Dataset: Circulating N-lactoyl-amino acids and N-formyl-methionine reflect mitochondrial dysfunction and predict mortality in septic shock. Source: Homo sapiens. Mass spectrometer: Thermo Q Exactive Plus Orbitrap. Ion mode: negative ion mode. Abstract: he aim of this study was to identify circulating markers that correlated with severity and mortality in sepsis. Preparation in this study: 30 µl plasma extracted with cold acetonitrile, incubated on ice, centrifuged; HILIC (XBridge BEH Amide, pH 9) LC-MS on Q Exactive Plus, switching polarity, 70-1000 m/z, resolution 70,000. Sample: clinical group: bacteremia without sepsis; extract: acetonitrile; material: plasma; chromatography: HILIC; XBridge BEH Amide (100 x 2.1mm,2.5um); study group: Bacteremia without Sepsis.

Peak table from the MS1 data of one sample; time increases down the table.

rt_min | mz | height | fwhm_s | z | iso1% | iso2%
5.49 | 531.884 | 1.2e5 | 9 | - | - | -
5.49 | 391.896 | 9.6e4 | 13 | - | - | -
5.49 | 884.761 | 9.2e4 | 10 | - | - | -
5.49 | 510.885 | 9.2e4 | 10 | - | - | -
5.49 | 650.875 | 8.4e4 | 6 | - | - | -
5.49 | 690.810 | 7.9e4 | 9 | - | - | -
5.49 | 436.946 | 7.7e4 | 9 | - | - | -
5.49 | 171.006 | 7.6e4 | 13 | - | - | -
5.49 | 980.742 | 6.1e4 | 8 | - | - | -
5.49 | 113.000 | 6.0e4 | 15 | - | - | -
5.49 | 592.830 | 5.0e4 | 9 | - | - | -
5.49 | 356.923 | 4.9e4 | 8 | - | - | -
5.51 | 452.902 | 6.0e5 | 12 | 1 | 11 | 25
5.51 | 130.051 | 5.9e5 | 6 | - | - | -
5.51 | 577.925 | 5.8e5 | 7 | - | - | -
5.51 | 675.902 | 2.6e5 | 5 | - | - | -
5.51 | 187.109 | 2.3e5 | 6 | - | - | -
5.51 | 579.925 | 2.0e5 | 6 | - | - | -
5.51 | 535.915 | 2.0e5 | 6 | - | - | -
5.51 | 620.871 | 1.9e5 | 5 | - | - | -
5.51 | 484.938 | 1.6e5 | 6 | - | - | -
5.51 | 715.837 | 1.5e5 | 6 | - | - | -
5.51 | 650.852 | 1.5e5 | 12 | - | - | -
5.51 | 240.952 | 1.3e5 | 13 | - | - | -
5.51 | 241.984 | 1.3e5 | 6 | - | - | -
5.51 | 677.902 | 1.2e5 | 5 | - | - | -
5.51 | 323.930 | 1.2e5 | 7 | - | - | -
5.51 | 340.927 | 1.0e5 | 10 | - | - | -
5.51 | 122.960 | 9.9e4 | 13 | - | - | -
5.51 | 486.955 | 9.7e4 | 6 | - | - | -
5.51 | 285.086 | 9.5e4 | 6 | - | - | -
5.51 | 844.829 | 7.8e4 | 7 | - | - | -
5.51 | 290.089 | 7.5e4 | 5 | - | - | -
5.51 | 466.984 | 7.2e4 | 5 | - | - | -
5.51 | 201.017 | 6.1e4 | 12 | - | - | -
5.51 | 367.966 | 5.7e4 | 6 | - | - | -
5.53 | 223.062 | 7.2e5 | 6 | - | - | -
5.53 | 417.018 | 6.8e5 | 5 | - | - | -
5.53 | 173.054 | 6.7e5 | 8 | - | - | -
5.53 | 172.012 | 6.0e5 | 6 | - | - | -
5.53 | 511.985 | 5.6e5 | 5 | - | - | -
5.53 | 342.971 | 5.5e5 | 7 | - | - | -
5.53 | 440.948 | 5.0e5 | 6 | - | - | -
5.53 | 339.961 | 4.1e5 | 6 | - | - | -
5.53 | 316.031 | 4.1e5 | 6 | - | - | -
5.53 | 170.044 | 4.1e5 | 7 | - | - | -
5.53 | 97.977 | 4.0e5 | 12 | - | - | -
5.53 | 678.912 | 3.8e5 | 7 | - | - | -
5.53 | 437.938 | 3.7e5 | 7 | - | - | -
5.53 | 514.995 | 3.6e5 | 5 | - | - | -
5.53 | 169.002 | 3.5e5 | 7 | - | - | -
5.53 | 175.012 | 3.5e5 | 8 | - | - | -
5.53 | 191.007 | 3.4e5 | 6 | - | - | -
5.53 | 93.055 | 3.3e5 | 6 | - | - | -
5.53 | 170.033 | 3.2e5 | 6 | - | - | -
5.53 | 319.041 | 3.1e5 | 5 | - | - | -
5.53 | 147.017 | 3.1e5 | 6 | - | - | -
5.53 | 538.925 | 2.9e5 | 6 | - | - | -
5.53 | 92.048 | 2.7e5 | 6 | - | - | -
5.53 | 410.998 | 2.6e5 | 5 | - | - | -
5.53 | 289.003 | 2.4e5 | 6 | - | - | -
5.53 | 442.946 | 2.4e5 | 5 | - | - | -
5.53 | 326.940 | 2.2e5 | 7 | - | - | -
5.53 | 219.038 | 2.1e5 | 9 | - | - | -
5.53 | 187.997 | 1.9e5 | 7 | - | - | -
5.53 | 416.005 | 1.9e5 | 3 | - | - | -
5.53 | 424.917 | 1.8e5 | 6 | - | - | -
5.53 | 612.972 | 1.8e5 | 6 | - | - | -
5.53 | 172.002 | 1.7e5 | 8 | - | - | -
5.53 | 718.847 | 1.6e5 | 6 | - | - | -
5.53 | 508.975 | 1.5e5 | 5 | - | - | -
5.53 | 419.016 | 1.5e5 | 3 | - | - | -
5.53 | 313.021 | 1.5e5 | 5 | - | - | -
5.53 | 144.007 | 1.3e5 | 6 | - | - | -
5.53 | 522.894 | 1.2e5 | 5 | - | - | -
5.53 | 680.912 | 1.0e5 | 5 | - | - | -
5.53 | 540.923 | 1.0e5 | 6 | - | - | -
5.53 | 816.825 | 9.9e4 | 5 | - | - | -
5.53 | 776.889 | 9.5e4 | 5 | - | - | -
5.53 | 439.936 | 9.1e4 | 5 | - | - | -
5.53 | 341.959 | 8.8e4 | 6 | - | - | -
5.53 | 375.010 | 8.1e4 | 9 | - | - | -
5.53 | 773.880 | 7.8e4 | 6 | - | - | -
5.53 | 421.907 | 7.8e4 | 7 | - | - | -
5.53 | 438.904 | 7.7e4 | 6 | - | - | -
5.53 | 481.929 | 7.3e4 | 6 | - | - | -
5.53 | 258.964 | 7.3e4 | 10 | - | - | -
5.53 | 579.904 | 6.7e4 | 5 | - | - | -
5.55 | 156.927 | 6.1e5 | 10 | - | - | -
5.55 | 156.968 | 2.7e5 | 12 | - | - | -
5.55 | 244.994 | 1.4e5 | 7 | - | - | -
5.55 | 344.969 | 1.4e5 | 6 | - | - | -
5.55 | 119.045 | 1.3e5 | 6 | - | - | -
5.55 | 617.860 | 1.2e5 | 5 | - | - | -
5.55 | 293.919 | 1.1e5 | 12 | - | - | -
5.55 | 435.905 | 8.5e4 | 7 | - | - | -
5.55 | 589.837 | 8.0e4 | 12 | - | - | -
5.55 | 222.048 | 6.1e4 | 6 | - | - | -
5.55 | 210.029 | 5.8e4 | 6 | - | - | -
5.55 | 605.869 | 5.5e4 | 8 | - | - | -
5.57 | 168.078 | 7.1e5 | 12 | - | - | -
5.57 | 157.001 | 4.3e5 | 12 | - | - | -
5.57 | 141.974 | 3.3e5 | 14 | - | - | -
5.57 | 266.055 | 3.2e5 | 7 | - | - | -
5.57 | 409.915 | 3.1e5 | 12 | - | - | -
5.57 | 263.095 | 2.9e5 | 5 | - | - | -
5.57 | 156.977 | 2.7e5 | 12 | - | - | -
5.57 | 260.076 | 2.5e5 | 6 | - | - | -
5.57 | 354.925 | 2.3e5 | 13 | - | - | -
5.57 | 257.066 | 1.7e5 | 5 | - | - | -
5.57 | 260.084 | 1.6e5 | 5 | - | - | -
5.57 | 329.035 | 1.4e5 | 5 | - | - | -
5.57 | 606.864 | 1.3e5 | 12 | - | - | -
5.57 | 412.908 | 1.2e5 | 12 | - | - | -
5.57 | 423.994 | 1.2e5 | 5 | - | - | -
5.57 | 326.016 | 1.0e5 | 5 | - | - | -
5.57 | 369.008 | 7.7e4 | 6 | - | - | -
5.57 | 509.890 | 6.8e4 | 12 | - | - | -
5.59 | 277.134 | 3.6e5 | 12 | - | - | -
5.59 | 256.947 | 2.4e5 | 15 | - | - | -
5.59 | 190.011 | 2.1e5 | 7 | - | - | -
5.59 | 139.994 | 1.6e5 | 18 | - | - | -
5.59 | 156.963 | 1.2e5 | 10 | - | - | -
5.59 | 742.778 | 1.0e5 | 10 | - | - | -
5.59 | 134.036 | 4.9e4 | 9 | - | - | -
5.59 | 492.872 | 4.0e4 | 10 | - | - | -
5.61 | 268.104 | 6.7e5 | 12 | 1 | 14 | -
5.61 | 157.003 | 2.3e5 | 14 | - | - | -
5.61 | 145.062 | 2.2e5 | 11 | - | - | -
5.61 | 95.014 | 2.2e5 | 7 | - | - | -
5.61 | 116.978 | 2.1e5 | 9 | - | - | -
5.61 | 371.120 | 2.0e5 | 5 | - | - | -
5.61 | 299.102 | 2.0e5 | 5 | - | - | -
5.61 | 492.855 | 2.0e5 | 15 | - | - | -
5.61 | 160.968 | 1.8e5 | 16 | - | - | -
5.61 | 244.113 | 1.3e5 | 15 | - | - | -
5.61 | 188.104 | 1.3e5 | 5 | - | - | -
5.61 | 394.859 | 1.1e5 | 9 | - | - | -
5.61 | 240.081 | 9.1e4 | 6 | - | - | -
5.61 | 265.075 | 9.0e4 | 5 | - | - | -
5.61 | 352.868 | 6.7e4 | 18 | - | - | -
5.61 | 157.062 | 6.5e4 | 7 | - | - | -
5.61 | 726.746 | 5.2e4 | 5 | - | - | -
5.61 | 141.955 | 5.1e4 | 18 | - | - | -
5.61 | 144.038 | 5.0e4 | 8 | - | - | -
5.63 | 179.038 | 6.0e5 | 6 | - | - | -
5.63 | 211.082 | 5.0e5 | 5 | - | - | -
5.63 | 286.060 | 1.7e5 | 7 | - | - | -
5.63 | 221.031 | 1.4e5 | 5 | - | - | -
5.63 | 448.847 | 1.2e5 | 13 | - | - | -
5.63 | 314.005 | 1.0e5 | 5 | - | - | -
5.63 | 296.883 | 1.0e5 | 8 | - | - | -
5.63 | 131.083 | 8.8e4 | 5 | - | - | -
5.63 | 94.030 | 5.0e4 | 9 | - | - | -
5.63 | 178.072 | 3.9e4 | 7 | - | - | -
5.65 | 199.001 | 5.4e5 | 6 | - | - | -
5.65 | 72.009 | 5.2e5 | 4 | - | - | -
5.65 | 245.055 | 5.1e5 | 5 | - | - | -
5.65 | 327.153 | 4.6e5 | 6 | - | - | -
5.65 | 353.157 | 3.1e5 | 6 | - | - | -
5.65 | 269.088 | 3.0e5 | 7 | - | - | -
5.65 | 155.046 | 2.8e5 | 7 | - | - | -
5.65 | 318.096 | 2.5e5 | 6 | - | - | -
5.65 | 254.891 | 1.0e5 | 7 | - | - | -
5.65 | 351.961 | 1.0e5 | 5 | - | - | -
5.65 | 359.177 | 9.2e4 | 5 | - | - | -
5.65 | 211.049 | 8.4e4 | 5 | - | - | -
5.65 | 492.933 | 5.4e4 | 5 | - | - | -
5.65 | 122.036 | 5.4e4 | 6 | - | - | -
5.65 | 98.949 | 4.2e4 | 7 | - | - | -
5.67 | 252.893 | 4.5e5 | 8 | - | - | -
5.67 | 156.007 | 4.3e5 | 5 | - | - | -
5.67 | 174.017 | 3.6e5 | 5 | - | - | -
5.67 | 116.960 | 3.5e5 | 7 | - | - | -
5.67 | 218.007 | 3.5e5 | 5 | - | - | -
5.67 | 129.019 | 3.1e5 | 12 | - | - | -
5.67 | 212.160 | 2.8e5 | 5 | - | - | -
5.67 | 191.020 | 2.7e5 | 7 | - | - | -
5.67 | 350.870 | 2.3e5 | 9 | - | - | -
5.67 | 160.949 | 2.3e5 | 7 | - | - | -
5.67 | 253.984 | 2.1e5 | 5 | - | - | -
5.67 | 147.030 | 1.8e5 | 8 | - | - | -
5.67 | 196.926 | 1.6e5 | 9 | - | - | -
5.67 | 203.104 | 1.6e5 | 5 | - | - | -
5.67 | 197.033 | 1.4e5 | 5 | - | - | -
5.67 | 119.048 | 1.4e5 | 5 | - | - | -
5.67 | 150.023 | 9.6e4 | 8 | - | - | -
5.67 | 432.816 | 8.9e4 | 6 | - | - | -
5.67 | 84.009 | 8.3e4 | 7 | - | - | -
5.67 | 76.970 | 7.9e4 | 6 | - | - | -
5.67 | 264.073 | 6.8e4 | 5 | - | - | -
5.67 | 336.836 | 5.6e4 | 5 | - | - | -
5.67 | 106.041 | 4.7e4 | 6 | - | - | -
5.69 | 73.030 | 6.3e5 | 69 | - | - | -
5.69 | 117.019 | 5.5e5 | 5 | - | - | -
5.69 | 105.019 | 4.6e5 | 8 | - | - | -
5.69 | 236.861 | 4.5e5 | 6 | - | - | -
5.69 | 367.105 | 2.7e5 | 5 | - | - | -
5.69 | 334.839 | 2.0e5 | 6 | - | - | -
5.69 | 95.986 | 1.4e5 | 7 | - | - | -
5.69 | 100.004 | 6.8e4 | 13 | - | - | -
5.69 | 283.264 | 5.9e4 | 8 | - | - | -
5.69 | 200.981 | 5.2e4 | 5 | - | - | -
5.69 | 159.066 | 5.2e4 | 5 | - | - | -
5.69 | 164.072 | 5.0e4 | 6 | - | - | -
5.69 | 110.036 | 4.2e4 | 12 | - | - | -
5.69 | 102.038 | 3.8e4 | 5 | - | - | -
5.71 | 191.056 | 4.9e5 | 7 | - | - | -
5.71 | 94.981 | 4.4e5 | 7 | - | - | -
5.71 | 103.004 | 4.0e5 | 6 | - | - | -
5.71 | 257.063 | 2.6e5 | 6 | - | - | -
5.71 | 254.982 | 1.9e5 | 7 | - | - | -
5.71 | 294.960 | 1.9e5 | 5 | - | - | -
5.71 | 174.088 | 1.9e5 | 5 | - | - | -
5.71 | 91.030 | 1.7e5 | 20 | - | - | -
5.71 | 163.025 | 1.1e5 | 6 | - | - | -
5.73 | 278.986 | 6.1e5 | 5 | - | - | -
5.73 | 196.983 | 5.4e5 | 5 | - | - | -
5.73 | 118.041 | 4.1e5 | 6 | - | - | -
5.73 | 336.971 | 2.3e5 | 4 | - | - | -
5.75 | 360.990 | 7.7e5 | 7 | - | - | -
5.75 | 170.043 | 6.2e5 | 8 | - | - | -
5.75 | 442.993 | 5.7e5 | 6 | - | - | -
5.75 | 282.057 | 4.8e5 | 6 | - | - | -
5.75 | 364.060 | 4.1e5 | 5 | - | - | -
5.75 | 508.964 | 3.5e5 | 8 | - | - | -
5.75 | 524.995 | 2.7e5 | 8 | - | - | -
5.75 | 221.067 | 2.6e5 | 19 | - | - | -
5.75 | 582.981 | 1.9e5 | 7 | - | - | -
5.77 | 116.972 | 8.0e5 | 33 | - | - | -
5.77 | 568.050 | 7.7e5 | 6 | - | - | -
5.77 | 731.013 | 7.3e5 | 10 | - | - | -
5.77 | 127.997 | 6.5e5 | 5 | - | - | -
5.77 | 238.031 | 6.5e5 | 7 | - | - | -
5.77 | 140.992 | 6.4e5 | 5 | - | - | -
5.77 | 650.054 | 5.0e5 | 5 | - | - | -
5.77 | 590.968 | 3.9e5 | 9 | - | - | -
5.77 | 446.063 | 3.5e5 | 6 | - | - | -
5.77 | 566.043 | 3.4e5 | 5 | - | - | -
5.77 | 732.056 | 3.4e5 | 6 | - | - | -
5.77 | 813.016 | 3.1e5 | 8 | - | - | -
5.77 | 672.971 | 2.6e5 | 11 | - | - | -
5.77 | 124.998 | 1.2e5 | 17 | - | - | -
5.77 | 127.004 | 8.7e4 | 7 | - | - | -
5.78 | 754.974 | 3.7e5 | 10 | - | - | -
5.78 | 128.005 | 3.1e5 | 11 | - | - | -
5.78 | 125.993 | 1.2e5 | 5 | - | - | -
5.78 | 255.056 | 1.1e5 | 6 | - | - | -
5.78 | 88.563 | 1.1e5 | 8 | - | - | -
5.80 | 961.047 | 7.7e5 | 16 | 1 | 22 | -
5.80 | 873.984 | 4.4e5 | 14 | - | - | -
5.80 | 891.024 | 3.0e5 | 8 | - | - | -
5.80 | 739.502 | 2.8e5 | 20 | - | - | -
5.80 | 280.979 | 2.3e5 | 14 | - | - | -
5.80 | 895.019 | 2.3e5 | 6 | - | - | -
5.80 | 686.018 | 2.1e5 | 14 | - | - | -
5.80 | 253.104 | 1.9e5 | 6 | - | - | -
5.82 | 70.340 | 6.9e5 | 16 | - | - | -
5.82 | 798.045 | 6.6e5 | 16 | - | - | -
5.82 | 780.000 | 6.6e5 | 10 | - | - | -
5.82 | 862.003 | 4.8e5 | 14 | - | - | -
5.82 | 809.022 | 4.2e5 | 9 | - | - | -
5.82 | 657.499 | 4.0e5 | 15 | - | - | -
5.82 | 698.500 | 3.7e5 | 8 | - | - | -
5.82 | 79.452 | 3.5e5 | 16 | - | - | -
5.82 | 727.019 | 3.0e5 | 11 | 2 | 66 | -
5.82 | 944.006 | 2.6e5 | 15 | - | - | -
5.82 | 705.985 | 2.5e5 | 8 | - | - | -
5.82 | 780.502 | 2.2e5 | 14 | - | - | -
5.82 | 879.546 | 2.1e5 | 9 | 2 | 158 | -
5.82 | 616.019 | 2.0e5 | 17 | - | - | -
5.82 | 741.005 | 2.0e5 | 21 | - | - | -
5.82 | 73.002 | 1.9e5 | 16 | - | - | -
5.82 | 903.506 | 1.7e5 | 8 | - | - | -
5.82 | 263.020 | 1.7e5 | 17 | - | - | -
5.82 | 70.451 | 1.4e5 | 18 | - | - | -
5.84 | 537.016 | 5.5e5 | 20 | - | - | -
5.84 | 112.052 | 4.3e5 | 31 | - | - | -
5.84 | 768.021 | 4.2e5 | 10 | - | - | -
5.84 | 121.044 | 4.0e5 | 5 | - | - | -
5.84 | 832.983 | 4.0e5 | 13 | - | - | -
5.84 | 534.017 | 3.8e5 | 18 | - | - | -
5.84 | 850.023 | 3.7e5 | 9 | - | - | -
5.84 | 386.774 | 3.4e5 | 13 | - | - | -
5.84 | 387.284 | 2.4e5 | 26 | - | - | -
5.84 | 932.025 | 2.4e5 | 7 | - | - | -
5.84 | 701.023 | 2.3e5 | 10 | - | - | -
5.84 | 96.759 | 2.3e5 | 31 | - | - | -
5.84 | 821.505 | 2.3e5 | 9 | - | - | -
5.84 | 920.045 | 2.2e5 | 14 | - | - | -
5.84 | 70.339 | 1.7e5 | 18 | - | - | -
5.84 | 836.976 | 1.6e5 | 9 | - | - | -
5.84 | 82.114 | 1.5e5 | 9 | - | - | -
5.84 | 616.997 | 1.4e5 | 13 | - | - | -
5.86 | 914.986 | 3.9e5 | 7 | - | - | -
5.86 | 118.969 | 3.2e5 | 14 | - | - | -
5.86 | 341.109 | 2.9e5 | 5 | - | - | -
5.86 | 362.982 | 2.1e5 | 21 | - | - | -
5.86 | 79.450 | 1.5e5 | 13 | - | - | -
5.86 | 207.008 | 1.5e5 | 21 | - | - | -
5.88 | 619.020 | 3.0e5 | 18 | - | - | -
5.88 | 305.052 | 2.8e5 | 17 | - | - | -
5.88 | 986.011 | 2.4e5 | 15 | - | - | -
5.88 | 444.985 | 1.3e5 | 15 | - | - | -
5.90 | 413.053 | 7.1e5 | 6 | - | - | -
5.90 | 495.056 | 6.1e5 | 6 | - | - | -
5.90 | 128.035 | 5.4e5 | 8 | - | - | -
5.90 | 222.909 | 4.8e5 | 23 | - | - | -
5.90 | 661.042 | 3.4e5 | 5 | - | - | -
5.90 | 223.006 | 3.0e5 | 32 | - | - | -
5.90 | 577.059 | 2.8e5 | 6 | - | - | -
5.90 | 799.046 | 2.2e5 | 17 | - | - | -
5.90 | 117.259 | 1.3e5 | 31 | - | - | -
5.90 | 109.986 | 1.1e5 | 29 | - | - | -
5.92 | 141.035 | 7.9e5 | 22 | - | - | -
5.92 | 331.050 | 6.2e5 | 7 | - | - | -
5.92 | 801.086 | 4.1e5 | 6 | - | - | -
5.92 | 210.050 | 3.9e5 | 6 | - | - | -
5.92 | 313.113 | 3.1e5 | 5 | - | - | -
5.92 | 97.027 | 2.3e5 | 14 | - | - | -
5.92 | 825.048 | 1.8e5 | 5 | - | - | -
5.92 | 494.995 | 1.6e5 | 11 | - | - | -
5.92 | 891.528 | 1.5e5 | 8 | - | - | -
5.94 | 258.047 | 3.7e5 | 9 | - | - | -
5.94 | 174.037 | 1.9e5 | 37 | - | - | -
5.94 | 304.964 | 1.2e5 | 17 | - | - | -
5.96 | 318.069 | 4.6e5 | 8 | - | - | -
5.96 | 155.033 | 3.0e5 | 35 | - | - | -
5.96 | 176.044 | 2.7e5 | 13 | - | - | -
5.96 | 142.026 | 2.6e5 | 15 | - | - | -
5.96 | 596.055 | 2.3e5 | 5 | - | - | -
5.96 | 141.128 | 2.0e5 | 25 | - | - | -
5.96 | 371.014 | 1.7e5 | 6 | - | - | -
5.96 | 82.114 | 1.3e5 | 7 | - | - | -
5.98 | 350.045 | 7.4e5 | 6 | - | - | -
5.98 | 517.061 | 6.4e5 | 7 | - | - | -
5.98 | 141.029 | 5.6e5 | 21 | - | - | -
5.98 | 514.050 | 4.4e5 | 7 | - | - | -
5.98 | 211.031 | 2.8e5 | 7 | - | - | -
5.98 | 172.033 | 2.5e5 | 5 | - | - | -
5.98 | 681.067 | 2.3e5 | 7 | - | - | -
5.98 | 838.042 | 2.2e5 | 14 | - | - | -
5.98 | 188.045 | 2.1e5 | 5 | - | - | -
5.98 | 422.054 | 2.1e5 | 13 | - | - | -
5.98 | 587.476 | 1.7e5 | 26 | - | - | -
5.98 | 345.004 | 1.5e5 | 8 | - | - | -
6.00 | 432.048 | 5.5e5 | 7 | - | - | -
6.00 | 268.042 | 4.9e5 | 9 | - | - | -
6.00 | 599.064 | 3.9e5 | 8 | - | - | -
6.00 | 101.011 | 1.4e5 | 23 | - | - | -
6.01 | 305.197 | 4.1e5 | 24 | - | - | -
6.01 | 223.133 | 3.8e5 | 31 | - | - | -
6.01 | 295.052 | 3.6e5 | 7 | - | - | -
6.01 | 459.059 | 3.4e5 | 5 | - | - | -
6.01 | 377.055 | 3.4e5 | 9 | - | - | -
6.01 | 113.036 | 2.3e5 | 10 | - | - | -
6.01 | 72.009 | 1.5e5 | 17 | - | - | -
6.03 | 275.039 | 3.0e5 | 6 | - | - | -
6.03 | 598.955 | 2.8e5 | 8 | - | - | -
6.03 | 340.051 | 2.4e5 | 10 | - | - | -
6.03 | 483.059 | 2.2e5 | 5 | - | - | -
6.03 | 247.985 | 1.1e5 | 7 | - | - | -
6.05 | 193.035 | 5.2e5 | 7 | - | - | -
6.05 | 401.055 | 3.7e5 | 5 | - | - | -
6.05 | 74.025 | 1.9e5 | 8 | - | - | -
6.05 | 845.465 | 1.4e5 | 21 | - | - | -
6.07 | 140.906 | 1.1e5 | 6 | - | - | -
6.09 | 168.028 | 7.2e5 | 6 | - | - | -
6.09 | 307.115 | 5.3e5 | 6 | - | - | -
6.09 | 414.087 | 5.2e5 | 7 | - | - | -
6.09 | 332.084 | 5.0e5 | 7 | - | - | -
6.09 | 228.049 | 4.0e5 | 6 | - | - | -
6.09 | 179.038 | 3.5e5 | 10 | - | - | -
6.09 | 171.028 | 3.5e5 | 36 | - | - | -
6.09 | 496.090 | 2.8e5 | 6 | - | - | -
6.09 | 414.037 | 2.7e5 | 5 | - | - | -
6.09 | 389.118 | 2.6e5 | 5 | - | - | -
6.09 | 313.135 | 1.9e5 | 5 | - | - | -
6.09 | 141.053 | 1.5e5 | 8 | - | - | -
6.09 | 102.056 | 1.4e5 | 8 | - | - | -
6.11 | 119.017 | 7.5e5 | 10 | - | - | -
6.11 | 131.083 | 7.4e5 | 6 | - | - | -
6.11 | 367.105 | 7.2e5 | 5 | - | - | -
6.11 | 448.112 | 5.3e5 | 5 | - | - | -
6.11 | 332.034 | 4.3e5 | 6 | - | - | -
6.11 | 338.095 | 4.2e5 | 5 | - | - | -
6.11 | 420.098 | 3.1e5 | 6 | - | - | -
6.11 | 128.035 | 2.9e5 | 5 | - | - | -
6.11 | 239.077 | 2.5e5 | 6 | - | - | -
6.11 | 373.126 | 2.4e5 | 6 | - | - | -
6.11 | 502.101 | 1.4e5 | 5 | - | - | -
6.11 | 123.049 | 1.4e5 | 12 | - | - | -
6.15 | 353.149 | 1.4e5 | 9 | - | - | -
6.15 | 979.948 | 1.4e5 | 8 | - | - | -
6.15 | 238.093 | 1.3e5 | 24 | - | - | -
6.17 | 141.035 | 7.9e5 | 7 | - | - | -
6.17 | 659.001 | 4.0e5 | 10 | - | - | -
6.17 | 140.959 | 3.2e5 | 15 | - | - | -
6.17 | 606.971 | 2.8e5 | 10 | - | - | -
6.17 | 553.014 | 2.4e5 | 31 | - | - | -
